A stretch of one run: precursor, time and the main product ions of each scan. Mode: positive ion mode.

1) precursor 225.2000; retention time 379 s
113.0155 / 6%, 123.0624 / 4%, 138.0656 / 5%, 149.0627 / 13%, 151.0555 / 6%, 155.0503 / 100%, 165.0406 / 7%, 167.0632 / 8%, 169.1096 / 5%, 179.1764 / 9%, 189.1220 / 26%, 206.1903 / 4%, 207.1252 / 90%, 208.1043 / 49%

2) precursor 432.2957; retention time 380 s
123.0413 / 6%, 292.2830 / 8%, 312.2086 / 5%, 330.2616 / 6%, 348.2908 / 6%, 358.2578 / 7%, 359.2719 / 7%, 372.3500 / 9%, 385.2262 / 6%, 397.2796 / 20%, 400.1527 / 7%, 402.2602 / 7%, 414.3228 / 46%, 415.2509 / 100%

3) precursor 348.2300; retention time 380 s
181.0967 / 1%, 209.1280 / 3%, 247.1438 / 1%, 264.1700 / 4%, 265.1540 / 6%, 274.1543 / 8%, 275.1754 / 1%, 277.1767 / 1%, 292.2014 / 15%, 293.1854 / 2%, 330.2172 / 16%, 348.2273 / 100%

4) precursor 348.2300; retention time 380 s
264.1461 / 8%, 265.1578 / 15%, 273.1546 / 3%, 274.1920 / 8%, 277.2285 / 9%, 278.2559 / 4%, 289.2380 / 4%, 292.1892 / 13%, 293.2040 / 6%, 313.1931 / 12%, 316.3129 / 4%, 329.1763 / 4%, 330.2112 / 100%, 331.1666 / 26%

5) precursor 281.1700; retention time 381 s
123.0814 / 6%, 153.1043 / 2%, 155.1371 / 3%, 169.1536 / 3%, 203.2389 / 3%, 211.1293 / 3%, 221.1949 / 5%, 223.2206 / 15%, 235.1742 / 19%, 239.1732 / 5%, 245.1996 / 11%, 249.0352 / 5%, 263.1558 / 100%, 263.8199 / 9%

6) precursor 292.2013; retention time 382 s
204.1826 / 10%, 208.0589 / 7%, 209.1731 / 59%, 218.2258 / 8%, 219.1449 / 10%, 221.2691 / 8%, 246.2707 / 11%, 256.3061 / 12%, 257.2837 / 10%, 260.2883 / 9%, 264.2793 / 13%, 273.2585 / 21%, 274.2286 / 100%, 275.2036 / 17%

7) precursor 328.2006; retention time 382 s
123.0801 / 10%, 181.1815 / 12%, 197.1927 / 11%, 213.1408 / 21%, 241.3029 / 10%, 253.0509 / 10%, 255.2340 / 30%, 256.2383 / 12%, 269.1930 / 34%, 271.2367 / 13%, 273.2354 / 14%, 283.3303 / 15%, 311.2505 / 100%, 312.3316 / 21%

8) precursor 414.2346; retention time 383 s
281.1711 / 15%, 295.2795 / 19%, 312.1906 / 11%, 313.1493 / 15%, 339.2406 / 10%, 340.2425 / 11%, 353.2929 / 23%, 354.3500 / 12%, 355.4284 / 16%, 356.3358 / 10%, 379.3547 / 23%, 395.3388 / 38%, 396.3161 / 59%, 397.2680 / 100%

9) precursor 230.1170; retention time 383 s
83.1160 / 8%, 88.1085 / 14%, 124.1209 / 6%, 136.1005 / 8%, 170.1469 / 11%, 174.1687 / 13%, 188.0383 / 7%, 194.2029 / 9%, 195.1796 / 20%, 198.2212 / 47%, 202.2161 / 13%, 211.2566 / 7%, 212.1855 / 100%, 213.1219 / 94%

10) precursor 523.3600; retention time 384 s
122.9807 / 17%, 181.1272 / 14%, 215.1537 / 16%, 364.3457 / 22%, 395.3122 / 21%, 408.2819 / 50%, 411.2466 / 65%, 429.2263 / 42%, 447.2290 / 100%, 463.4102 / 29%, 465.2489 / 71%, 482.8218 / 61%, 491.2751 / 26%, 505.3033 / 97%

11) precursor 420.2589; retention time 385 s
292.2694 / 7%, 318.3152 / 23%, 344.3067 / 34%, 350.2371 / 7%, 360.2273 / 6%, 362.3125 / 40%, 374.3700 / 13%, 375.2967 / 40%, 385.2741 / 21%, 388.3047 / 8%, 392.3730 / 9%, 401.3534 / 12%, 402.3474 / 100%, 403.2562 / 39%

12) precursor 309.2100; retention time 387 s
109.1108 / 11%, 123.0631 / 9%, 140.1430 / 8%, 183.1098 / 8%, 193.1845 / 6%, 207.2339 / 7%, 235.2525 / 10%, 249.1879 / 14%, 251.1842 / 22%, 253.2572 / 5%, 263.1814 / 8%, 273.2023 / 15%, 277.2307 / 7%, 291.2430 / 100%

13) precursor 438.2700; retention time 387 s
95.8592 / 3%, 102.1284 / 3%, 109.1015 / 4%, 111.0804 / 3%, 140.1434 / 6%, 151.8886 / 2%, 170.9628 / 2%, 197.2386 / 2%, 292.2011 / 43%, 293.2048 / 100%, 312.0234 / 5%, 392.2495 / 3%, 393.2570 / 43%, 420.2395 / 3%

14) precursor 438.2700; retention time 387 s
293.2531 / 8%, 312.0635 / 4%, 336.2428 / 4%, 350.2025 / 4%, 380.2529 / 7%, 387.3332 / 5%, 392.3097 / 17%, 393.2646 / 100%, 402.2880 / 4%, 403.3023 / 6%, 406.3061 / 4%, 419.7116 / 4%, 420.3570 / 35%, 421.2860 / 12%

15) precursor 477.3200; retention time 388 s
140.1305 / 10%, 364.3591 / 12%, 365.3149 / 35%, 378.3409 / 31%, 392.6813 / 9%, 401.4083 / 10%, 413.2728 / 50%, 419.2065 / 38%, 436.7752 / 17%, 445.3279 / 65%, 447.3399 / 100%, 458.3807 / 11%, 459.3552 / 50%, 460.4521 / 16%

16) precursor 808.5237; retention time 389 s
199.1084 / 28%, 225.1824 / 4%, 243.2073 / 4%, 331.1854 / 12%, 375.3021 / 4%, 401.2676 / 3%, 463.3138 / 3%, 533.5117 / 3%, 551.3932 / 3%, 621.5234 / 7%, 639.4044 / 6%, 709.5457 / 11%, 726.5232 / 4%, 727.5394 / 100%

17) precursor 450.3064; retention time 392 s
123.1435 / 5%, 292.3050 / 9%, 339.1282 / 13%, 350.2885 / 6%, 351.3104 / 8%, 363.2649 / 6%, 387.3882 / 8%, 391.4267 / 29%, 392.3025 / 100%, 415.4171 / 7%, 418.3251 / 7%, 431.3928 / 6%, 432.4233 / 34%, 433.2775 / 13%

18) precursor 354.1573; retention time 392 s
137.1354 / 6%, 164.1924 / 12%, 175.1771 / 5%, 222.2017 / 14%, 256.1031 / 8%, 258.1940 / 7%, 280.2027 / 8%, 293.3060 / 5%, 295.2943 / 5%, 296.2334 / 18%, 318.2652 / 10%, 335.3090 / 14%, 336.2736 / 100%, 337.2151 / 16%

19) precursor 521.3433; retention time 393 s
123.0136 / 21%, 157.0045 / 10%, 181.0753 / 33%, 196.1177 / 14%, 215.0433 / 77%, 408.4513 / 20%, 409.2964 / 33%, 427.2745 / 32%, 445.2526 / 100%, 461.3019 / 16%, 463.3383 / 81%, 489.2929 / 18%, 503.3747 / 68%, 504.4147 / 10%

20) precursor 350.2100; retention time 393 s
207.1116 / 3%, 224.1386 / 4%, 266.1490 / 55%, 308.1961 / 100%, 332.1962 / 28%, 350.2078 / 25%

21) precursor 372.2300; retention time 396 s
255.1056 / 4%, 256.2646 / 3%, 270.1935 / 4%, 288.1524 / 100%, 289.1285 / 9%, 298.1940 / 3%, 309.2719 / 3%, 312.3108 / 4%, 327.2959 / 5%, 330.2540 / 3%, 337.2345 / 4%, 354.2432 / 67%, 355.2024 / 73%, 372.2245 / 11%

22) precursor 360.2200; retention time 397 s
126.9557 / 7%, 154.1059 / 7%, 244.1927 / 7%, 252.1286 / 12%, 262.0783 / 13%, 268.1653 / 9%, 276.2456 / 9%, 277.1674 / 14%, 286.2437 / 9%, 316.1977 / 9%, 318.3300 / 6%, 325.1532 / 18%, 342.2362 / 100%, 343.2166 / 47%

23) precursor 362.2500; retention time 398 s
123.0279 / 4%, 157.0759 / 3%, 169.0406 / 13%, 209.1297 / 2%, 260.1029 / 3%, 261.1592 / 8%, 278.1532 / 2%, 279.1597 / 4%, 302.2962 / 2%, 304.2701 / 5%, 320.3074 / 2%, 327.1858 / 6%, 344.2024 / 100%, 345.1584 / 15%

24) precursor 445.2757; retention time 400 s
197.0687 / 27%, 239.0945 / 44%, 253.1436 / 28%, 255.1366 / 70%, 269.1347 / 33%, 313.2868 / 29%, 329.1811 / 72%, 357.2528 / 46%, 371.2487 / 35%, 385.2735 / 48%, 413.2317 / 48%, 427.3070 / 92%, 428.2685 / 34%, 429.1423 / 100%

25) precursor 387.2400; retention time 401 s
179.1708 / 14%, 181.1608 / 16%, 197.1971 / 19%, 239.1427 / 24%, 253.2660 / 15%, 255.1191 / 30%, 271.1730 / 35%, 299.2322 / 24%, 313.2376 / 30%, 327.1737 / 44%, 329.2617 / 15%, 355.1956 / 23%, 369.3011 / 100%, 370.2559 / 100%

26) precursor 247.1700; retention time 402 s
125.0152 / 7%, 135.0464 / 10%, 149.0724 / 14%, 163.1047 / 5%, 173.0609 / 18%, 177.0293 / 5%, 187.0834 / 8%, 189.0839 / 9%, 191.0063 / 11%, 201.1004 / 28%, 203.1176 / 11%, 205.1298 / 28%, 219.1442 / 73%, 229.1333 / 100%

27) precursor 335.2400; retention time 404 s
123.1449 / 12%, 181.1473 / 8%, 221.2521 / 6%, 233.1213 / 12%, 250.2023 / 7%, 251.2098 / 26%, 275.2133 / 10%, 277.2885 / 26%, 289.2920 / 7%, 299.2541 / 9%, 303.2993 / 7%, 307.3098 / 10%, 317.2530 / 100%, 318.2850 / 5%

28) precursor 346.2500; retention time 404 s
255.2150 / 13%, 261.1092 / 7%, 262.1968 / 8%, 263.2256 / 11%, 272.2232 / 10%, 290.1788 / 6%, 295.2367 / 12%, 304.2950 / 5%, 310.2387 / 6%, 311.2885 / 20%, 314.2112 / 6%, 327.3074 / 6%, 328.2497 / 61%, 329.1812 / 100%

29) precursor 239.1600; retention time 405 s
115.1145 / 5%, 123.0625 / 9%, 126.1094 / 5%, 127.0382 / 5%, 140.1110 / 18%, 163.0757 / 13%, 165.1279 / 8%, 179.1901 / 6%, 181.1201 / 11%, 193.1211 / 6%, 203.1379 / 13%, 220.1174 / 29%, 221.1212 / 100%, 222.1093 / 6%

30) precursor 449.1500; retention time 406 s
102.0965 / 5%, 140.1345 / 6%, 172.1082 / 5%, 337.3249 / 17%, 344.2950 / 4%, 348.3325 / 5%, 349.3381 / 5%, 350.2380 / 7%, 362.4185 / 4%, 391.3316 / 5%, 393.1548 / 100%, 430.3368 / 4%, 431.3363 / 12%, 432.3130 / 4%

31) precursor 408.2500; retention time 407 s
260.1511 / 34%, 291.1935 / 8%, 292.2012 / 51%, 306.1806 / 2%, 308.1962 / 3%, 318.1806 / 2%, 332.2324 / 17%, 336.1912 / 2%, 360.2271 / 9%, 361.2352 / 53%, 372.2269 / 4%, 374.2428 / 4%, 390.2366 / 2%, 408.2480 / 100%

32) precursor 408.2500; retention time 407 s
292.1487 / 100%, 292.7559 / 5%, 332.2532 / 27%, 360.2417 / 13%, 361.2368 / 6%, 374.2497 / 2%, 379.3536 / 2%, 390.2628 / 5%, 391.2226 / 2%

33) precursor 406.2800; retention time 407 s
140.1427 / 6%, 209.1172 / 4%, 220.1067 / 6%, 239.1978 / 4%, 292.2016 / 4%, 304.1647 / 91%, 306.2169 / 4%, 322.1750 / 46%, 360.2283 / 4%, 370.2477 / 4%, 376.2560 / 5%, 378.3328 / 100%, 388.2540 / 13%, 389.1202 / 5%

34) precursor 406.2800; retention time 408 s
292.1942 / 6%, 304.2128 / 100%, 305.2594 / 4%, 316.3290 / 2%, 322.2684 / 5%, 348.4104 / 3%, 360.2760 / 7%, 361.2446 / 5%, 370.3936 / 10%, 371.2729 / 2%, 378.4067 / 100%, 387.3270 / 6%, 388.3198 / 43%, 389.3036 / 17%

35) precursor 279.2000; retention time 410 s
123.0116 / 6%, 149.0660 / 9%, 165.0986 / 5%, 193.0948 / 5%, 201.1560 / 7%, 203.1438 / 5%, 205.1255 / 14%, 219.1812 / 7%, 221.2064 / 23%, 233.1622 / 10%, 237.2741 / 8%, 243.1908 / 22%, 260.0863 / 6%, 261.2052 / 100%

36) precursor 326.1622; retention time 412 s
138.0994 / 4%, 242.2851 / 11%, 243.1448 / 74%, 252.2716 / 12%, 266.1577 / 8%, 267.3004 / 5%, 268.2405 / 8%, 270.2102 / 8%, 281.2500 / 6%, 284.2755 / 6%, 294.7820 / 5%, 308.2446 / 100%, 309.2661 / 17%, 311.3486 / 11%

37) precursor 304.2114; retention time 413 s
111.0822 / 7%, 113.0383 / 8%, 182.0398 / 9%, 211.1702 / 19%, 219.1245 / 8%, 237.1538 / 11%, 244.1772 / 9%, 245.3058 / 7%, 246.2523 / 15%, 258.2301 / 8%, 260.2218 / 9%, 269.2416 / 16%, 286.1686 / 100%, 287.2233 / 50%

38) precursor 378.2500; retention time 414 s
99.0269 / 5%, 102.1237 / 57%, 113.1001 / 5%, 140.1547 / 5%, 239.2616 / 6%, 277.2882 / 8%, 292.3124 / 17%, 294.2542 / 6%, 304.1834 / 43%, 332.3340 / 8%, 343.2934 / 8%, 360.2605 / 100%, 361.2109 / 74%, 363.3553 / 5%

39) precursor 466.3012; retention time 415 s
140.1439 / 9%, 351.3768 / 6%, 353.2873 / 11%, 354.3254 / 7%, 378.3526 / 6%, 379.3929 / 8%, 407.3641 / 6%, 408.2681 / 100%, 409.2605 / 12%, 418.5125 / 8%, 419.3231 / 67%, 447.3821 / 9%, 448.3200 / 50%, 449.2638 / 25%

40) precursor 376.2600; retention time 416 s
123.0571 / 4%, 173.1527 / 12%, 191.0853 / 18%, 209.0790 / 100%, 209.7904 / 6%, 277.1747 / 41%, 293.2636 / 8%, 325.2746 / 6%, 330.2908 / 5%, 340.2875 / 8%, 341.2899 / 12%, 358.2067 / 54%, 359.2044 / 43%, 361.3946 / 6%

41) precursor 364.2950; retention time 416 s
101.0598 / 4%, 140.1428 / 3%, 173.8792 / 2%, 277.1899 / 15%, 280.0591 / 12%, 280.1639 / 3%, 281.0432 / 14%, 290.0446 / 3%, 292.2018 / 3%, 293.2062 / 3%, 318.1799 / 10%, 336.1917 / 4%, 346.2018 / 11%, 346.2481 / 100%

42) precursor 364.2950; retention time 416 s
88.0959 / 100%, 277.1928 / 18%, 280.2065 / 5%, 281.0184 / 3%, 318.2765 / 5%, 319.1876 / 2%, 328.2197 / 3%, 329.2567 / 2%, 345.3122 / 4%, 346.2699 / 82%, 347.1437 / 12%

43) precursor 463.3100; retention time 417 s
102.1142 / 8%, 140.0704 / 15%, 323.2832 / 28%, 350.3770 / 17%, 351.2834 / 11%, 369.1816 / 16%, 376.3267 / 9%, 387.2798 / 26%, 403.2630 / 14%, 405.3359 / 44%, 431.3185 / 9%, 444.2993 / 14%, 445.3240 / 100%, 446.2815 / 29%

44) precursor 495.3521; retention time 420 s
382.2921 / 4%, 394.3499 / 5%, 407.4086 / 4%, 408.3083 / 100%, 408.9719 / 5%, 419.2480 / 4%, 435.3729 / 8%, 437.3271 / 13%, 448.3618 / 6%, 459.2206 / 4%, 463.2736 / 8%, 476.4466 / 5%, 477.3930 / 22%, 478.4671 / 5%

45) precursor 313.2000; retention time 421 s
132.0395 / 16%, 181.1405 / 44%, 182.1563 / 10%, 239.1958 / 34%, 241.2660 / 12%, 253.1838 / 36%, 255.2511 / 29%, 257.1900 / 11%, 263.2711 / 27%, 267.2663 / 16%, 271.2442 / 10%, 281.2498 / 75%, 295.2672 / 100%, 296.2184 / 12%

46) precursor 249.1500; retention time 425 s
127.0454 / 9%, 135.0908 / 5%, 149.0453 / 15%, 175.1048 / 8%, 179.0999 / 13%, 187.2354 / 4%, 189.0875 / 10%, 191.1660 / 6%, 203.1444 / 62%, 207.1536 / 5%, 213.1923 / 5%, 221.1246 / 10%, 230.2729 / 4%, 231.1173 / 100%

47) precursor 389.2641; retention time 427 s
288.2560 / 4%, 290.3148 / 3%, 306.2757 / 2%, 307.3191 / 6%, 316.2313 / 3%, 330.3589 / 2%, 333.2962 / 3%, 334.2514 / 5%, 355.3353 / 2%, 360.3785 / 4%, 371.3332 / 4%, 372.3183 / 100%, 373.2215 / 14%

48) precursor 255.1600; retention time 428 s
123.1004 / 10%, 137.0954 / 8%, 140.1080 / 15%, 153.1401 / 6%, 181.2141 / 5%, 195.1997 / 54%, 197.1835 / 8%, 209.1815 / 7%, 219.2179 / 18%, 223.1833 / 5%, 227.2349 / 5%, 236.2421 / 11%, 237.2210 / 100%, 238.1455 / 10%

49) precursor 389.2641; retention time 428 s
105.0792 / 32%, 106.0948 / 23%, 183.0290 / 11%, 283.1436 / 22%, 288.2263 / 9%, 329.3224 / 14%, 330.2916 / 19%, 331.3168 / 12%, 333.1840 / 93%, 343.2574 / 9%, 357.3098 / 10%, 370.3081 / 13%, 371.2545 / 100%, 372.1660 / 25%

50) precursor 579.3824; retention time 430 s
171.1606 / 24%, 181.0662 / 9%, 215.0806 / 24%, 239.1494 / 10%, 255.1524 / 13%, 273.1211 / 16%, 388.2583 / 12%, 467.3091 / 12%, 485.3820 / 23%, 503.2989 / 100%, 519.3766 / 10%, 521.3977 / 64%, 547.3923 / 22%, 561.4086 / 26%

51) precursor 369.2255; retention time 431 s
105.0697 / 100%, 119.0487 / 5%, 123.1163 / 5%, 149.0592 / 21%, 183.0625 / 6%, 193.0829 / 8%, 197.1142 / 12%, 237.1458 / 5%, 284.1149 / 5%, 295.1880 / 5%, 309.1667 / 12%, 309.2028 / 24%, 350.1620 / 4%, 369.2227 / 78%

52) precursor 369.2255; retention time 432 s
105.0589 / 52%, 149.0196 / 12%, 183.0870 / 13%, 197.1237 / 28%, 237.1067 / 13%, 249.1419 / 12%, 295.1863 / 25%, 309.2134 / 100%, 311.2626 / 28%, 323.2305 / 12%, 333.2379 / 16%, 337.2286 / 18%, 350.3423 / 11%, 351.2615 / 86%

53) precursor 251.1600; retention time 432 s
123.0212 / 34%, 129.0591 / 5%, 149.0707 / 4%, 154.0893 / 4%, 175.1448 / 5%, 187.1169 / 8%, 191.1020 / 12%, 193.0822 / 8%, 195.0774 / 8%, 205.1577 / 10%, 209.1057 / 7%, 215.1252 / 14%, 233.1018 / 100%, 234.0220 / 5%

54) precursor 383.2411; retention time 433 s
253.1816 / 9%, 283.2630 / 13%, 324.2108 / 17%, 326.2816 / 14%, 337.2992 / 15%, 338.3133 / 11%, 339.2844 / 9%, 348.4151 / 11%, 349.2820 / 28%, 351.2538 / 9%, 352.2285 / 18%, 365.3719 / 36%, 366.2747 / 100%, 367.2381 / 66%

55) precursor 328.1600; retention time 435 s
179.0939 / 18%, 230.2123 / 7%, 244.1992 / 8%, 245.1005 / 92%, 254.1753 / 11%, 256.2735 / 12%, 268.2894 / 9%, 270.2260 / 7%, 282.3292 / 14%, 283.3277 / 14%, 293.2878 / 23%, 310.2165 / 100%, 311.2385 / 69%, 313.3167 / 14%

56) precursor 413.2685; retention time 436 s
255.2110 / 15%, 281.2013 / 18%, 297.1982 / 13%, 312.8701 / 22%, 326.2029 / 67%, 339.2459 / 14%, 352.3280 / 11%, 353.2995 / 34%, 355.2614 / 17%, 367.2678 / 9%, 381.2529 / 11%, 394.3526 / 40%, 395.3105 / 100%, 396.1822 / 39%

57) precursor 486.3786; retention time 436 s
138.0676 / 23%, 153.0522 / 3%, 210.1449 / 100%, 353.2188 / 4%, 387.1882 / 13%, 411.3562 / 4%, 412.2215 / 4%, 425.3569 / 5%, 426.2786 / 6%, 428.2895 / 43%, 451.3249 / 4%, 467.3073 / 4%, 468.3489 / 19%, 469.3065 / 6%

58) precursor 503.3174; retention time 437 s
140.1359 / 39%, 255.1462 / 39%, 311.2397 / 42%, 364.3413 / 67%, 387.2322 / 66%, 390.3554 / 46%, 415.2944 / 47%, 427.3103 / 39%, 429.3381 / 51%, 443.3133 / 63%, 445.3803 / 70%, 471.4187 / 40%, 485.3861 / 100%, 486.3113 / 47%

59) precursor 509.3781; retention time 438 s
182.2142 / 7%, 185.2197 / 9%, 215.1616 / 8%, 369.1803 / 6%, 397.3201 / 12%, 408.3261 / 17%, 409.3147 / 12%, 415.3186 / 14%, 433.3132 / 100%, 435.3664 / 7%, 449.3268 / 20%, 451.3513 / 50%, 491.3414 / 31%, 492.2415 / 8%

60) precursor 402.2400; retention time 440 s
266.1420 / 5%, 267.2806 / 9%, 300.1788 / 14%, 318.2315 / 11%, 327.2701 / 6%, 328.2126 / 10%, 346.3474 / 6%, 356.2697 / 5%, 366.3813 / 7%, 367.3233 / 15%, 370.3734 / 6%, 383.3764 / 25%, 384.3185 / 66%, 385.2481 / 100%

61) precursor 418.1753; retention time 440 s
138.1382 / 8%, 292.2104 / 12%, 295.1669 / 8%, 316.1873 / 8%, 358.2183 / 10%, 359.3130 / 8%, 360.2078 / 15%, 372.3493 / 9%, 383.2432 / 22%, 386.2730 / 8%, 387.2128 / 39%, 399.3908 / 26%, 400.2515 / 77%, 401.1996 / 100%

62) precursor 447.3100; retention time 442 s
171.0642 / 37%, 344.3117 / 21%, 345.2247 / 36%, 353.1972 / 23%, 360.2003 / 41%, 371.2915 / 25%, 387.2661 / 35%, 389.2472 / 42%, 402.3611 / 71%, 415.2588 / 27%, 428.3512 / 25%, 429.3199 / 100%, 430.2625 / 28%, 431.0835 / 25%

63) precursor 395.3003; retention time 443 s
277.1901 / 15%, 293.1938 / 9%, 308.2063 / 25%, 309.2034 / 25%, 335.2183 / 27%, 336.2076 / 7%, 337.2480 / 16%, 339.2311 / 13%, 350.2332 / 15%, 359.2786 / 11%, 363.1219 / 9%, 376.2747 / 25%, 377.2672 / 100%, 378.2812 / 30%

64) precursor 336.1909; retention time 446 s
123.1178 / 4%, 140.1435 / 3%, 149.0586 / 5%, 160.8066 / 3%, 168.0768 / 5%, 169.0802 / 3%, 225.1451 / 3%, 252.1339 / 13%, 253.1370 / 30%, 279.1566 / 12%, 279.1925 / 100%, 319.1849 / 15%, 319.2190 / 3%, 319.2561 / 3%

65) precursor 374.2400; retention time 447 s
290.2161 / 16%, 291.1860 / 18%, 292.2208 / 39%, 313.2661 / 19%, 314.2526 / 26%, 315.2570 / 8%, 316.3767 / 8%, 318.2677 / 100%, 329.2366 / 7%, 332.2818 / 15%, 339.3354 / 6%, 355.3861 / 14%, 356.2516 / 67%, 357.2060 / 25%

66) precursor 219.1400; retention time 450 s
107.1165 / 8%, 109.1067 / 6%, 113.0435 / 5%, 135.0546 / 7%, 145.0442 / 5%, 149.0372 / 17%, 159.0561 / 8%, 161.0797 / 19%, 163.0720 / 13%, 173.1183 / 15%, 175.1651 / 18%, 177.1700 / 19%, 191.0314 / 50%, 201.0824 / 100%

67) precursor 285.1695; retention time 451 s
138.1089 / 10%, 167.1122 / 12%, 183.1958 / 27%, 211.1011 / 9%, 212.2163 / 7%, 225.1602 / 11%, 227.2113 / 8%, 229.1482 / 9%, 239.1857 / 12%, 243.1813 / 12%, 249.1073 / 8%, 266.2136 / 13%, 267.2094 / 100%, 268.2280 / 35%

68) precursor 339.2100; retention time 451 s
163.0722 / 16%, 223.1299 / 3%, 233.1502 / 3%, 239.1242 / 3%, 245.1500 / 3%, 263.1609 / 100%, 283.1455 / 6%, 293.1716 / 3%, 303.1944 / 3%, 309.2027 / 6%, 321.2052 / 2%, 339.2134 / 32%

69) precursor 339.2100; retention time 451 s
221.1491 / 3%, 223.1543 / 3%, 251.1831 / 3%, 263.1766 / 100%, 265.2386 / 3%, 279.2257 / 6%, 281.2384 / 4%, 283.1636 / 16%, 293.1896 / 9%, 303.2160 / 6%, 307.1972 / 6%, 309.2178 / 11%, 321.2307 / 33%, 322.2193 / 3%

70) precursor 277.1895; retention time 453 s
123.0802 / 8%, 137.0957 / 9%, 149.0230 / 16%, 149.0593 / 63%, 189.0908 / 8%, 203.0701 / 9%, 203.1169 / 6%, 217.0854 / 56%, 217.1227 / 7%, 231.1375 / 7%, 233.1505 / 7%, 245.1503 / 100%, 259.1320 / 19%, 259.2050 / 8%

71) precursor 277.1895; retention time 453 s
149.0112 / 23%, 155.0322 / 8%, 189.1765 / 5%, 203.0671 / 10%, 205.0905 / 8%, 217.0903 / 29%, 219.0711 / 8%, 221.0471 / 6%, 231.0948 / 7%, 235.1745 / 6%, 241.2352 / 5%, 245.1252 / 39%, 249.1426 / 6%, 259.1443 / 100%

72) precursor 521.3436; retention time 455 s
196.1305 / 18%, 362.2478 / 17%, 388.2773 / 92%, 406.2548 / 24%, 409.2834 / 15%, 427.2154 / 24%, 434.3229 / 21%, 445.2692 / 36%, 457.2987 / 36%, 461.2807 / 15%, 463.2535 / 100%, 489.3039 / 15%, 503.4121 / 69%, 504.3661 / 22%

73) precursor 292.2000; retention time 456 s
149.0171 / 9%, 169.2033 / 7%, 170.1554 / 9%, 209.2169 / 13%, 218.1411 / 7%, 220.1297 / 7%, 232.2295 / 14%, 234.2355 / 9%, 246.1654 / 15%, 250.3028 / 7%, 260.2032 / 8%, 273.2712 / 24%, 274.2235 / 100%, 275.2981 / 19%

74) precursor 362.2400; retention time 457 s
99.1212 / 19%, 111.0872 / 9%, 113.0262 / 11%, 123.0384 / 12%, 157.1213 / 6%, 169.1477 / 8%, 278.1527 / 6%, 279.2083 / 21%, 292.1781 / 35%, 304.3190 / 8%, 327.1519 / 7%, 330.2429 / 6%, 344.2531 / 100%, 345.1897 / 66%

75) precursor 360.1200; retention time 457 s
140.1232 / 5%, 155.1472 / 5%, 275.3203 / 7%, 276.1378 / 9%, 277.0580 / 18%, 286.2144 / 10%, 297.2724 / 8%, 300.2419 / 5%, 302.2711 / 7%, 325.1631 / 9%, 328.2299 / 7%, 341.2445 / 10%, 342.2498 / 100%, 343.1888 / 41%

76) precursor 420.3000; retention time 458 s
101.0597 / 11%, 111.0439 / 27%, 129.0542 / 37%, 130.0576 / 18%, 183.1011 / 17%, 184.1047 / 14%, 185.1055 / 10%, 201.1115 / 84%, 202.1148 / 72%, 203.1164 / 76%, 331.1635 / 27%, 374.2439 / 16%, 375.2461 / 34%, 403.2214 / 100%

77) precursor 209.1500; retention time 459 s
109.1173 / 5%, 121.0898 / 6%, 123.1244 / 10%, 135.1042 / 10%, 139.0785 / 7%, 149.1030 / 18%, 151.1167 / 16%, 153.0947 / 46%, 163.1583 / 19%, 165.1321 / 10%, 167.1057 / 19%, 181.0974 / 14%, 191.1491 / 100%, 191.8429 / 10%

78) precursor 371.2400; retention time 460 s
181.1517 / 10%, 239.1856 / 47%, 253.1714 / 10%, 255.2240 / 10%, 297.1657 / 35%, 311.2088 / 58%, 313.2941 / 13%, 325.2230 / 17%, 326.2153 / 82%, 329.1212 / 14%, 335.2471 / 13%, 339.2238 / 26%, 353.2618 / 100%, 354.2466 / 43%

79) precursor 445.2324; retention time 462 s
185.1403 / 31%, 255.1261 / 15%, 297.1595 / 17%, 311.2783 / 30%, 313.2882 / 16%, 329.2252 / 22%, 343.2119 / 24%, 371.2819 / 46%, 385.2560 / 20%, 387.3648 / 17%, 400.3376 / 17%, 427.3820 / 100%, 428.3725 / 23%, 429.1938 / 75%

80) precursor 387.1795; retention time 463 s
97.0164 / 4%, 105.0563 / 100%, 108.9890 / 2%, 119.0384 / 6%, 126.9705 / 15%, 137.0369 / 2%, 145.0285 / 4%, 187.1254 / 3%, 233.0500 / 6%, 245.0428 / 4%, 263.0785 / 17%, 265.1156 / 11%, 281.1191 / 46%, 369.2056 / 6%

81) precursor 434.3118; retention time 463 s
97.0645 / 4%, 102.0912 / 8%, 105.0698 / 10%, 106.0732 / 6%, 115.0750 / 17%, 121.0644 / 5%, 123.1164 / 5%, 202.1066 / 11%, 292.2010 / 28%, 332.2332 / 11%, 376.2583 / 100%, 388.2523 / 8%, 416.1675 / 9%, 416.2914 / 7%

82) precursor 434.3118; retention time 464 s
292.2065 / 19%, 332.2529 / 10%, 371.2466 / 10%, 374.2026 / 7%, 376.3494 / 100%, 377.2892 / 11%, 387.4027 / 10%, 388.2612 / 22%, 389.2638 / 40%, 392.3264 / 24%, 402.3363 / 7%, 415.3336 / 12%, 416.3311 / 89%, 417.3307 / 17%

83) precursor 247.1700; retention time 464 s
125.0705 / 7%, 135.0334 / 5%, 147.0969 / 9%, 149.0781 / 11%, 163.1252 / 2%, 175.1019 / 3%, 187.1557 / 4%, 189.1092 / 14%, 191.1585 / 6%, 201.1424 / 11%, 203.1506 / 8%, 205.0800 / 4%, 219.1387 / 12%, 229.1957 / 100%

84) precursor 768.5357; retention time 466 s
376.4479 / 21%, 393.4147 / 100%, 409.3834 / 14%, 508.7075 / 13%, 529.3158 / 16%, 599.5091 / 13%, 639.9587 / 24%, 658.6079 / 13%, 687.4696 / 26%, 703.4519 / 13%, 709.2461 / 19%, 710.1646 / 20%, 733.6394 / 14%, 751.4122 / 51%

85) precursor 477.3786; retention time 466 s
102.1212 / 100%, 140.1067 / 2%, 277.2411 / 11%, 337.3572 / 2%, 348.3440 / 11%, 349.4171 / 2%, 364.3737 / 39%, 365.3490 / 13%, 376.3365 / 60%, 377.3406 / 47%, 378.3311 / 12%, 419.3461 / 3%, 459.3781 / 4%, 460.4013 / 4%

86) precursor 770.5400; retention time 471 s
192.9770 / 18%, 213.1741 / 19%, 395.3608 / 50%, 417.3679 / 19%, 463.2162 / 17%, 468.4500 / 11%, 583.1355 / 29%, 602.2083 / 21%, 673.6124 / 14%, 694.2799 / 27%, 712.1322 / 18%, 718.1256 / 20%, 752.4082 / 54%, 753.6041 / 100%

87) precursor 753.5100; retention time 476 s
121.9894 / 4%, 162.0610 / 4%, 231.8767 / 5%, 233.0465 / 5%, 269.2375 / 4%, 291.1801 / 7%, 302.1749 / 10%, 376.2579 / 65%, 377.2615 / 100%, 378.2635 / 58%, 430.9524 / 4%, 565.9753 / 5%, 646.6554 / 5%, 750.4915 / 5%

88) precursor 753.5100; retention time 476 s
376.3234 / 61%, 377.3310 / 100%, 378.3360 / 67%

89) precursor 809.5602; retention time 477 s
235.2392 / 15%, 376.3995 / 73%, 377.0585 / 19%, 416.3083 / 55%, 432.1455 / 22%, 434.2283 / 100%, 469.4365 / 16%, 603.4324 / 30%, 617.0463 / 16%, 618.6703 / 14%, 703.5304 / 21%, 779.2274 / 15%, 790.6077 / 16%, 791.6377 / 12%

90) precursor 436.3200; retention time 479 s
209.1187 / 3%, 334.3139 / 2%, 376.3539 / 19%, 377.3604 / 100%, 378.2859 / 24%, 418.3798 / 22%, 419.2547 / 63%, 420.3038 / 4%, 436.3231 / 4%

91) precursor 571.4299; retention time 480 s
124.0618 / 25%, 195.0080 / 10%, 196.1632 / 100%

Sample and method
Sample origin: Homo sapiens
MS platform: LTQ Orbitrap Velos
Time: 0 h
Material: primary human airway epithelial cells
Method: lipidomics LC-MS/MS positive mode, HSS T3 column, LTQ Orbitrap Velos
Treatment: mock infection
Study: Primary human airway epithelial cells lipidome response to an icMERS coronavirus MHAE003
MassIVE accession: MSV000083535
